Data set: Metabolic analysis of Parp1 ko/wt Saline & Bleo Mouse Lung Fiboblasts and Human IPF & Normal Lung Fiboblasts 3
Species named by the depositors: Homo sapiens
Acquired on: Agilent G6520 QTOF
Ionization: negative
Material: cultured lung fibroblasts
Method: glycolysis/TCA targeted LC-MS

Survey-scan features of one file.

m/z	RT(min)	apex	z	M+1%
984.005	19.93	1.0e3	-	-
249.038	19.95	1.9e3	-	-
325.019	19.96	8.9e2	-	-
121.030	19.96	6.4e2	-	-
136.890	19.96	5.8e2	-	-
274.048	19.98	7.5e2	-	-
234.920	19.98	6.9e2	-	-
346.056	20.00	1.1e3	-	-
330.913	20.01	8.5e2	-	-
208.070	20.01	6.5e2	-	-
192.956	20.03	1.3e3	-	-
158.924	20.03	6.6e2	-	-
424.975	20.05	9.4e2	-	-
229.014	20.05	8.4e2	-	-
193.050	20.05	6.9e2	-	-
227.201	20.05	6.7e2	-	-
478.992	20.06	9.1e2	-	-
248.042	20.06	7.2e2	-	-
440.037	20.08	1.2e3	-	-
499.951	20.08	1.2e3	-	-
464.977	20.08	1.1e3	-	-
521.933	20.08	1.0e3	-	-
581.957	20.08	7.2e2	-	-
485.965	20.08	6.2e2	-	-
983.249	20.08	6.1e2	-	-
503.996	20.10	8.8e2	-	-
241.215	20.10	6.2e2	-	-
312.903	20.10	6.0e2	-	-
537.909	20.11	1.8e3	1	20
346.054	20.11	1.5e3	-	-
984.004	20.11	1.4e3	-	-
465.978	20.11	1.1e3	-	-
94.980	20.11	8.5e2	-	-
514.886	20.11	8.2e2	-	-
121.033	20.11	7.6e2	-	-
281.252	20.11	6.9e2	-	-
501.943	20.15	8.3e2	-	-
323.026	20.15	7.0e2	-	-
156.943	20.15	6.9e2	-	-
728.991	20.15	5.8e2	-	-
132.937	20.16	1.5e3	-	-
856.976	20.16	7.1e2	-	-
478.989	20.20	7.6e2	-	-
92.929	20.21	6.5e2	-	-
171.138	20.23	8.2e2	-	-
114.925	20.23	6.6e2	-	-
292.886	20.23	6.2e2	-	-
234.919	20.25	8.2e2	-	-
261.054	20.26	1.3e3	-	-
108.901	20.26	6.4e2	-	-
248.042	20.26	6.1e2	-	-
176.983	20.28	7.6e2	-	-
134.864	20.33	1.0e3	-	-
281.245	20.33	6.4e2	-	-
433.295	20.33	6.1e2	-	-
263.048	20.33	6.1e2	-	-
261.057	20.35	1.2e3	-	-
270.930	20.35	1.0e3	-	-
330.917	20.35	1.0e3	-	-
130.086	20.35	7.0e2	-	-
170.829	20.35	5.7e2	-	-
470.250	20.36	6.6e2	-	-
192.901	20.38	8.0e2	-	-
299.006	20.38	7.4e2	-	-
248.044	20.38	6.9e2	-	-
134.892	20.41	1.2e3	-	-
168.910	20.41	9.0e2	-	-
470.256	20.41	7.4e2	-	-
274.050	20.43	8.0e2	-	-
116.969	20.43	7.8e2	-	-
194.903	20.43	7.5e2	-	-
94.978	20.43	6.7e2	-	-
287.911	20.45	6.3e2	-	-
281.249	20.46	6.6e2	-	-
250.977	20.46	6.5e2	-	-
288.908	20.48	1.6e3	-	-
155.949	20.48	7.4e2	-	-
114.926	20.48	7.2e2	-	-
406.951	20.50	1.1e3	-	-
299.003	20.51	8.3e2	-	-
223.018	20.51	6.1e2	-	-
248.041	20.53	8.0e2	-	-
208.071	20.58	5.9e2	-	-
259.017	20.60	9.6e2	-	-
193.056	20.60	9.2e2	-	-
452.874	20.60	8.1e2	-	-
284.846	20.60	5.8e2	-	-
450.875	20.61	1.6e3	-	-
209.934	20.61	7.9e2	-	-
134.893	20.63	1.3e3	-	-
96.970	20.63	8.5e2	-	-
138.982	20.63	6.5e2	-	-
434.901	20.65	9.0e2	-	-
436.897	20.65	7.0e2	-	-
241.010	20.66	8.6e2	-	-
398.954	20.66	6.6e2	-	-
176.981	20.66	5.8e2	-	-
755.982	20.68	9.8e2	-	-
259.021	20.68	9.4e2	-	-
402.992	20.68	6.2e2	-	-
136.890	20.68	6.0e2	-	-
325.020	20.70	7.5e2	-	-
909.056	20.70	5.9e2	-	-
192.902	20.75	8.5e2	-	-
170.906	20.75	6.3e2	-	-
150.944	20.75	6.2e2	-	-
1034.988	20.75	6.1e2	-	-
116.072	20.75	6.0e2	-	-
248.883	20.76	7.3e2	-	-
241.216	20.78	7.5e2	-	-
246.891	20.80	1.6e3	-	-
285.102	20.80	8.1e2	-	-
306.853	20.80	6.9e2	-	-
332.911	20.81	6.0e2	-	-
270.933	20.83	1.1e3	-	-
234.923	20.83	9.3e2	-	-
1005.972	20.83	8.0e2	-	-
856.977	20.83	7.3e2	-	-
155.946	20.85	1.1e3	-	-
230.913	20.85	7.0e2	-	-
194.944	20.85	6.4e2	-	-
581.953	20.86	8.0e2	-	-
134.864	20.86	7.0e2	-	-
1010.022	20.86	6.3e2	-	-
1005.979	20.88	7.1e2	-	-
257.924	20.88	6.6e2	-	-
246.890	20.90	1.5e3	-	-
229.011	20.90	7.3e2	-	-
281.248	20.90	6.1e2	-	-
487.284	20.91	9.6e2	-	-
463.993	20.93	9.1e2	-	-
470.255	20.93	7.4e2	-	-
959.977	20.95	1.5e3	-	-
606.000	20.95	1.5e3	-	-
553.900	20.95	6.2e2	-	-
287.913	20.95	5.9e2	-	-
314.905	20.96	7.6e2	-	-
332.914	20.96	7.2e2	-	-
306.075	20.98	1.4e3	-	-
143.107	20.98	7.0e2	-	-
1008.001	20.98	6.0e2	-	-
132.937	21.00	1.4e3	-	-
996.290	21.00	7.3e2	-	-
248.885	21.01	7.7e2	-	-
257.921	21.01	6.7e2	-	-
192.956	21.03	1.3e3	-	-
325.016	21.03	9.3e2	-	-
192.900	21.03	7.7e2	-	-
170.908	21.03	6.7e2	-	-
108.901	21.03	6.5e2	-	-
515.946	21.03	6.3e2	-	-
248.042	21.05	9.9e2	-	-
193.052	21.05	9.3e2	-	-
134.892	21.06	1.2e3	-	-
121.031	21.06	8.6e2	-	-
176.044	21.06	8.4e2	-	-
284.264	21.10	7.6e2	-	-
168.912	21.11	1.0e3	-	-
274.050	21.15	8.6e2	-	-
310.902	21.15	7.8e2	-	-
766.097	21.15	7.3e2	-	-
257.926	21.15	7.3e2	-	-
259.920	21.15	6.6e2	-	-
982.402	21.16	6.8e2	-	-
382.548	21.20	8.8e2	-	-
782.029	21.20	6.7e2	-	-
287.907	21.20	5.9e2	-	-
744.081	21.23	1.6e3	-	-
371.537	21.23	1.4e3	2	34
270.881	21.23	9.3e2	-	-
292.893	21.23	9.3e2	-	-
270.930	21.23	8.9e2	-	-
261.058	21.25	1.3e3	-	-
155.947	21.25	9.4e2	-	-
115.075	21.25	7.3e2	-	-
257.817	21.26	6.6e2	-	-
114.924	21.28	7.9e2	-	-
299.006	21.28	6.6e2	-	-
463.976	21.28	5.9e2	-	-
208.070	21.30	6.8e2	-	-
256.235	21.31	1.2e3	-	-
234.920	21.31	1.0e3	-	-
241.214	21.31	7.2e2	-	-
197.042	21.35	1.1e3	-	-
284.269	21.35	6.1e2	-	-
186.972	21.36	7.0e2	-	-
171.101	21.36	6.9e2	-	-
519.932	21.40	1.6e3	-	-
233.924	21.40	1.3e3	-	-
330.913	21.40	1.3e3	-	-
257.921	21.40	7.4e2	-	-
176.042	21.40	6.8e2	-	-
402.008	21.43	1.2e3	-	-
263.051	21.43	6.0e2	-	-
270.935	21.46	1.1e3	-	-
250.978	21.46	7.0e2	-	-
332.907	21.46	6.6e2	-	-
143.106	21.48	7.7e2	-	-
261.055	21.50	1.2e3	-	-
284.263	21.50	6.2e2	-	-
115.073	21.50	6.0e2	-	-
152.938	21.51	7.4e2	-	-
94.980	21.53	9.4e2	-	-
248.046	21.53	7.6e2	-	-
255.821	21.55	6.9e2	-	-
299.006	21.58	6.7e2	-	-
257.922	21.60	1.0e3	-	-
248.884	21.60	8.9e2	-	-
192.900	21.60	7.9e2	-	-
248.040	21.60	6.1e2	-	-
984.000	21.61	1.8e3	-	-
246.887	21.61	1.3e3	-	-
305.025	21.61	1.0e3	-	-
581.957	21.61	1.0e3	-	-
693.971	21.61	8.6e2	-	-
856.987	21.61	8.0e2	-	-
483.967	21.61	7.9e2	-	-
171.136	21.61	7.8e2	-	-
284.265	21.61	7.8e2	-	-
1177.236	21.61	7.1e2	-	-
223.020	21.61	6.6e2	-	-
1045.999	21.61	6.5e2	-	-
209.933	21.63	8.6e2	-	-
115.076	21.63	7.0e2	-	-
248.970	21.65	1.4e3	-	-
288.906	21.66	1.3e3	-	-
504.945	21.66	7.4e2	-	-
306.854	21.66	6.1e2	-	-
156.944	21.68	1.1e3	-	-
116.969	21.68	1.0e3	-	-
287.911	21.68	7.0e2	-	-
192.956	21.70	1.0e3	-	-
558.871	21.71	9.9e2	-	-
270.932	21.71	8.1e2	-	-
1007.991	21.71	5.8e2	-	-
234.922	21.73	1.1e3	-	-
192.903	21.73	7.8e2	-	-
168.911	21.75	8.8e2	-	-
440.946	21.76	6.6e2	-	-
542.902	21.78	7.4e2	-	-
1034.989	21.78	6.2e2	-	-
312.906	21.81	1.2e3	-	-
487.287	21.81	7.7e2	-	-
246.888	21.83	1.1e3	-	-
194.908	21.85	1.3e3	-	-
516.019	21.85	1.1e3	-	-
192.957	21.85	9.7e2	-	-
427.020	21.86	1.9e3	-	-
281.247	21.86	7.6e2	-	-
484.960	21.86	5.8e2	-	-
174.953	21.88	1.8e3	-	-
617.873	21.88	7.1e2	-	-
547.941	21.88	6.2e2	-	-
158.925	21.90	8.7e2	-	-
152.938	21.90	6.9e2	-	-
639.856	21.90	5.9e2	-	-
565.930	21.91	1.7e3	-	-
261.057	21.91	1.6e3	-	-
1177.237	21.91	8.1e2	-	-
223.016	21.91	7.7e2	-	-
603.932	21.91	7.6e2	-	-
176.980	21.91	6.9e2	-	-
227.200	21.91	6.4e2	-	-
509.010	21.91	6.3e2	-	-
999.019	21.91	6.3e2	-	-
306.075	21.93	1.6e3	-	-
978.975	21.93	9.5e2	-	-
939.998	21.93	9.4e2	-	-
1010.018	21.93	6.9e2	-	-
448.001	21.93	6.3e2	-	-
408.008	21.93	5.9e2	-	-
545.942	21.95	1.5e3	-	-
856.980	21.95	7.8e2	-	-
208.070	21.98	6.7e2	-	-
507.990	22.00	1.7e3	-	-
214.912	22.00	5.8e2	-	-
287.914	22.01	7.2e2	-	-
292.888	22.01	6.9e2	-	-
241.219	22.01	5.8e2	-	-
246.891	22.03	1.6e3	-	-
192.905	22.03	8.5e2	-	-
176.985	22.03	6.4e2	-	-
248.882	22.05	6.4e2	-	-
312.906	22.06	1.3e3	-	-
388.943	22.08	1.3e3	-	-
156.947	22.10	8.2e2	-	-
335.900	22.10	5.7e2	-	-
276.931	22.11	7.1e2	-	-
260.917	22.11	6.9e2	-	-
288.908	22.13	1.6e3	-	-
337.897	22.13	5.8e2	-	-
284.268	22.15	7.5e2	-	-
314.910	22.15	7.1e2	-	-
132.938	22.16	1.4e3	-	-
194.904	22.18	9.2e2	-	-
311.906	22.18	8.1e2	-	-
171.134	22.20	5.9e2	-	-
314.904	22.21	9.4e2	-	-
313.905	22.21	5.9e2	-	-
984.014	22.23	1.2e3	-	-
234.921	22.25	1.3e3	-	-
257.924	22.28	9.3e2	-	-
168.912	22.28	7.3e2	-	-
248.043	22.28	6.5e2	-	-
192.903	22.30	8.9e2	-	-
248.883	22.30	8.0e2	-	-
257.820	22.30	6.3e2	-	-
197.041	22.35	6.9e2	-	-
292.891	22.36	9.8e2	-	-
310.899	22.36	6.6e2	-	-
287.910	22.36	6.3e2	-	-
248.973	22.38	1.2e3	-	-
270.934	22.38	9.8e2	-	-
306.856	22.38	7.3e2	-	-
332.914	22.40	9.1e2	-	-
259.920	22.40	9.0e2	-	-
171.101	22.40	6.1e2	-	-
177.039	22.40	5.8e2	-	-
193.053	22.41	8.2e2	-	-
270.878	22.41	7.8e2	-	-
959.977	22.43	1.4e3	-	-
581.953	22.43	1.1e3	-	-
1063.024	22.43	1.1e3	-	-
157.122	22.43	1.1e3	-	-
1005.969	22.43	9.5e2	-	-
305.025	22.43	8.9e2	-	-
978.981	22.43	8.4e2	-	-
364.888	22.43	8.0e2	-	-
729.001	22.43	7.7e2	-	-
1007.997	22.43	7.3e2	-	-
223.019	22.43	6.6e2	-	-
989.008	22.43	6.6e2	-	-
311.909	22.43	6.3e2	-	-
292.895	22.45	7.4e2	-	-
246.888	22.48	1.3e3	-	-
241.218	22.50	7.2e2	-	-
487.289	22.50	6.8e2	-	-
984.013	22.51	9.4e2	-	-
314.906	22.53	8.6e2	-	-
332.912	22.53	8.3e2	-	-
325.017	22.53	8.1e2	-	-
176.982	22.53	7.0e2	-	-
248.882	22.55	7.3e2	-	-
186.973	22.56	6.7e2	-	-
257.926	22.58	9.4e2	-	-
285.098	22.60	1.2e3	-	-
338.994	22.61	9.2e2	-	-
208.070	22.61	6.4e2	-	-
156.943	22.63	1.1e3	-	-
257.923	22.63	9.5e2	-	-
982.378	22.63	8.7e2	-	-
909.054	22.65	6.2e2	-	-
543.957	22.66	1.0e3	-	-
173.078	22.66	5.8e2	-	-
249.036	22.68	1.6e3	-	-
197.040	22.68	7.1e2	-	-
248.970	22.70	1.1e3	-	-
152.938	22.70	5.9e2	-	-
241.217	22.71	6.8e2	-	-
94.980	22.73	7.8e2	-	-
597.890	22.73	6.0e2	-	-
234.924	22.75	1.1e3	-	-
1008.003	22.78	8.9e2	-	-
305.026	22.78	6.9e2	-	-
331.918	22.78	6.0e2	-	-
984.000	22.80	1.7e3	-	-
284.267	22.80	8.4e2	-	-
176.984	22.80	7.8e2	-	-
338.987	22.81	8.5e2	-	-
132.937	22.83	1.3e3	-	-
487.284	22.85	6.4e2	-	-
285.103	22.86	8.7e2	-	-
332.916	22.90	9.3e2	-	-
134.894	22.90	7.8e2	-	-
192.903	22.93	1.0e3	-	-
156.989	22.93	8.1e2	-	-
882.018	22.93	7.4e2	-	-
299.000	22.93	6.2e2	-	-
261.057	22.95	1.8e3	-	-
581.954	22.95	1.3e3	-	-
171.137	22.95	8.2e2	-	-
255.821	22.95	6.6e2	-	-
785.975	22.95	6.2e2	-	-
959.989	22.96	1.6e3	-	-
234.921	22.96	1.0e3	-	-
978.979	22.96	1.0e3	-	-
1063.019	22.96	8.1e2	-	-
1010.021	22.96	7.9e2	-	-
940.003	22.96	7.3e2	-	-
168.914	22.96	7.1e2	-	-
281.245	22.96	6.7e2	-	-
1034.994	22.96	6.7e2	-	-
603.958	22.96	6.1e2	-	-
248.970	22.98	9.9e2	-	-
306.851	22.98	6.6e2	-	-
332.915	23.00	8.5e2	-	-
288.908	23.01	1.4e3	-	-
116.969	23.01	1.0e3	-	-
305.023	23.01	9.0e2	-	-
241.213	23.01	7.2e2	-	-
